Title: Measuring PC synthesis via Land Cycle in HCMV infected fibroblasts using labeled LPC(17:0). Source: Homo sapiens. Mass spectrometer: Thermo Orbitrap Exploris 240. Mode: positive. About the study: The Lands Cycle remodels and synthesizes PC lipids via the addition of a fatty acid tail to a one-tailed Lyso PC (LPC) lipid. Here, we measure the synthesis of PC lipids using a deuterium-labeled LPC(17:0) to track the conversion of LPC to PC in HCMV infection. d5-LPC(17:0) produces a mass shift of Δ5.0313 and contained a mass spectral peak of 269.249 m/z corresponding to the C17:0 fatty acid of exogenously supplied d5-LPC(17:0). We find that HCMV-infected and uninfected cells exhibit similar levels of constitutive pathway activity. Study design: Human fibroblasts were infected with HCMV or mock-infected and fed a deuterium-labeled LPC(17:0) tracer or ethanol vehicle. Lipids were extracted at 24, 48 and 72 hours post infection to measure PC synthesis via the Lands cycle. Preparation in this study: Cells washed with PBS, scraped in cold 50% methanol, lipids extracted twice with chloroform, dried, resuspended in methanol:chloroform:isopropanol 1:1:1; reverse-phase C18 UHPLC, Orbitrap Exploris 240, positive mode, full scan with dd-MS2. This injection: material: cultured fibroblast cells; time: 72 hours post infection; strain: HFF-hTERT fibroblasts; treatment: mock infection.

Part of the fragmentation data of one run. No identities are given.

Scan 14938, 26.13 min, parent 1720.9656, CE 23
1424.8661 100
365.3612 97
229.9386 97
840.4465 94
1440.8535 88
362.8291 86
203.1416 86
178.4969 85
1481.3512 85
1232.1284 83

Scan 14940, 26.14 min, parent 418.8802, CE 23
350.8931 100
167.1358 85
140.0768 84
382.0533 82
249.0606 80
189.1196 77
351.7509 75
118.9231 74
146.1220 74

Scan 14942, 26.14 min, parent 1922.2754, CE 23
165.5721 100
852.9979 97
943.8092 97
603.5980 86
345.0471 86
910.5645 84
296.2452 84
221.0327 83
624.4874 83
382.7867 82
670.7043 80

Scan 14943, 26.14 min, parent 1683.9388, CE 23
1222.9161 100
383.8292 96
367.6250 93
158.9621 92
218.0620 90
1449.7618 87
796.4535 83
172.5835 82
695.8672 78
273.5781 76
318.7447 74
214.3634 74

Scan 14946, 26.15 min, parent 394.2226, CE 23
303.9307 100
234.2212 84
159.1644 77
116.0482 75
305.1642 75
270.9776 71
267.8215 71
54.0117 70

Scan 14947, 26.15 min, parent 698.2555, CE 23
295.1034 100
369.1227 81
239.0951 75
221.0840 51
472.5297 33
365.7303 32
331.7203 31
690.8880 31
105.9838 30

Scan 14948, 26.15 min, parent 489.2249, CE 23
489.2260 100
202.0655 13
437.2722 8
417.3966 7
119.0091 7
179.1927 7
464.4705 7
385.4390 6

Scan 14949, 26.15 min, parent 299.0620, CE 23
299.0615 100
92.4508 44
107.6573 37
75.4280 36
218.6455 35
71.3201 34
150.0049 33

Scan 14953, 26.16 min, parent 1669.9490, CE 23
636.7481 100
257.3165 93
709.1906 91
530.4235 84
216.4397 82

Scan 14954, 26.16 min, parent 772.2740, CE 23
239.0953 100
107.9670 70
295.1034 69
369.1219 69
745.0393 49
221.0842 44
421.3768 44
107.1213 43
143.9685 43
760.8826 42
390.1895 41
383.2857 41
314.1922 41

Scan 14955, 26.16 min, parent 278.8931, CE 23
128.9362 100
233.0081 88
209.1521 86

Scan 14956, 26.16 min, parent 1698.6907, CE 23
1611.5586 100
666.2817 89
834.4657 84
717.2505 83
891.2173 82
196.5091 81
401.8075 79
367.5983 74
263.1211 74
183.3829 74

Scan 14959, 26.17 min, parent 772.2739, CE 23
228.9355 100
247.2108 77
103.0526 72
639.8991 67
665.9213 66

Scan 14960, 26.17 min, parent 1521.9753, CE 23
1521.9819 100
349.4006 33
174.6245 26
867.0547 25
1239.0314 25
276.8560 24

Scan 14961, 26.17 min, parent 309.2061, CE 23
234.8446 100
131.0714 93
131.1255 85
154.9449 81

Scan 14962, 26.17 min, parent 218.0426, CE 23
218.0428 100
148.4893 38
139.5004 35
73.4849 35
127.0798 34
74.6243 34

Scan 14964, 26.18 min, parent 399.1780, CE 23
399.1776 100
267.0717 3
335.8064 2
121.0871 2

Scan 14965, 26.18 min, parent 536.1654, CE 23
299.0621 100
415.0369 74
281.0513 55
503.1072 52
185.1414 25
188.1877 25
359.0269 24

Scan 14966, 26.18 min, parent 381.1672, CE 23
381.1670 100
216.2013 6
91.9802 6
377.9787 6
155.8661 5

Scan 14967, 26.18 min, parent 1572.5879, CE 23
1393.6785 100
205.7969 90
1176.8311 87
558.2745 86

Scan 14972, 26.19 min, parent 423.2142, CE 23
423.2139 100
234.9155 6
382.4270 6
195.8014 5

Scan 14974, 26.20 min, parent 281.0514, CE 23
281.0512 100
64.0630 65
88.9785 63
57.9730 62
64.0610 55
218.9948 53
77.0495 47

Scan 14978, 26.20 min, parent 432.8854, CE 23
60.3710 100
87.7584 98
51.7637 97
204.5725 97
127.0803 96
183.6828 90
52.0401 89
56.4422 87
104.2539 87
127.7774 83

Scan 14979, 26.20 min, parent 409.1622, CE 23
409.1620 100
145.0927 32
176.2116 29
122.1596 29
276.9596 28
208.8076 27

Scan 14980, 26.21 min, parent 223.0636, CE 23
223.0638 100
132.0629 9

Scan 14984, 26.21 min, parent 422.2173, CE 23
318.7968 100
133.1472 98
117.9576 96
372.3840 93
368.8875 91
89.0790 90
55.0213 83

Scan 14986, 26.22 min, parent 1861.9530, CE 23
813.7948 100
1745.9531 99
695.3152 86
201.2385 78
989.3879 78
1234.2247 77
847.4799 76
594.5607 73
168.1582 73
191.0281 71
733.7642 71
367.6657 70
247.9098 69
158.6015 66

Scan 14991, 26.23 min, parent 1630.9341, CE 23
1336.2323 100
732.6820 98
162.9919 95
159.1045 94
1457.4084 92
166.3857 90
208.5562 87
204.3836 85
217.0742 85
150.8447 83
810.3437 82
577.0684 81
298.2665 81
777.4393 80
1117.1951 79
154.6951 76

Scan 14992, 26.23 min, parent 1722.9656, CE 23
885.8919 100
156.1145 96
272.6747 95
1566.7441 89
1035.4771 86
643.7944 82
249.5461 81
310.9900 80
170.8677 77
188.5559 72

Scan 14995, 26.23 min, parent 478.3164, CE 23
321.2968 100
135.8992 81
260.3135 78
271.2993 69
274.1278 68

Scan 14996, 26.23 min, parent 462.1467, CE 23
74.0147 100
156.8494 99
416.8355 98
420.6539 91
54.9270 84
60.9106 81
413.3555 79
281.8564 78
373.0656 75

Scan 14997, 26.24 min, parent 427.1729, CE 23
427.1727 100
186.2285 14
273.7654 13
53.9846 13

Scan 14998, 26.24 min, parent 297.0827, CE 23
68.8899 100
125.1016 90
250.7198 83
154.1556 81

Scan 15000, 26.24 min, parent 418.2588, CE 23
281.7066 100
237.2428 90
74.7712 90
167.9779 89
89.2083 86
191.7657 85
130.3046 83
82.5973 83
65.7623 81
57.3426 79

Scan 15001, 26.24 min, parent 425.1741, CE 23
425.1744 100
278.8659 38
402.1403 36
79.9006 34
60.9733 34
370.6891 32

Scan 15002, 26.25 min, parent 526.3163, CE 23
80.0965 100
461.9943 99
102.9126 99
158.9263 99
285.7436 95
72.9284 91
128.0559 90
184.0063 88

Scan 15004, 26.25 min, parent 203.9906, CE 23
203.9909 100
152.1455 13

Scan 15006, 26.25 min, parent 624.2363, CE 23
536.2659 100
265.2169 92
132.9235 86
140.0391 75
295.1042 74
139.8752 66

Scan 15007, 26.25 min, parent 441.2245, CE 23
441.2248 100
202.0888 6
386.7373 4
102.8908 4
363.3488 3
107.9451 3

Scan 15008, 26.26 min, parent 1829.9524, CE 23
251.5089 100
1629.1705 95
459.4978 94
1447.1681 89
390.4575 86
161.4051 80
180.7458 80

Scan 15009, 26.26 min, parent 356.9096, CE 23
202.0656 100
307.2716 75
287.0067 72
337.9109 66
313.2396 65
175.1661 63
158.9624 61
103.9291 58
74.9130 57

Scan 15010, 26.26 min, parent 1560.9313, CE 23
202.0887 100
1489.0460 62
712.2091 61
596.5712 61
222.0040 59
212.9534 57
560.1891 56
337.0954 52
263.3704 52

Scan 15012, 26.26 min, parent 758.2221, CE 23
299.0616 100
503.1070 53
429.0886 51
355.0700 36
415.0365 35
359.0285 32
281.0509 28
239.0947 17
221.0841 17
167.0557 12
341.0192 8
149.0449 7
295.1027 7
225.0423 7
369.1230 5
758.2253 4
429.1234 4
504.1118 3
258.2321 3
584.4858 3

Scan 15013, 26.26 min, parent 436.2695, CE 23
397.7296 100
399.2110 98
60.3880 97
66.7549 89
58.5814 89
158.3500 87
112.7360 86
214.0435 83

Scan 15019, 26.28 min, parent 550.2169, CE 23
65.6709 100
207.0048 92
127.5545 91
397.2903 88
251.6523 86
59.8586 82
172.2723 80

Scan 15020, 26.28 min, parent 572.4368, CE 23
96.3388 100
212.7398 94
539.0746 89
74.5792 87
274.5448 83
359.4998 79
62.6706 78
424.3883 78
70.3796 78
79.4074 77
184.1682 76
86.2212 74
73.7233 73

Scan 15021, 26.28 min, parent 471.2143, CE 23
471.2147 100
366.1207 19
300.3610 19
421.8283 18
64.8818 15
296.9932 15

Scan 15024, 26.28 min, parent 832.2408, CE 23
355.0695 100
299.0613 38
239.0951 21
221.0840 16
429.0896 15
415.0371 14
359.0285 11
281.0514 10
355.0953 10
770.7986 9
503.1078 8
225.0434 8
214.2614 8
546.1620 8
669.7227 7
220.1922 7
333.7461 7

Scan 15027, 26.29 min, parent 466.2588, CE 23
109.9371 100
387.9075 98
79.0210 95
121.9679 93
383.2412 89

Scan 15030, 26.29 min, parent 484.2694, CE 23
484.2756 100
467.3602 29
127.1679 28
263.1781 28
293.8002 26

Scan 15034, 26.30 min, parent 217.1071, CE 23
217.1065 100
155.0700 35
202.0888 31
209.2370 19
163.0678 16
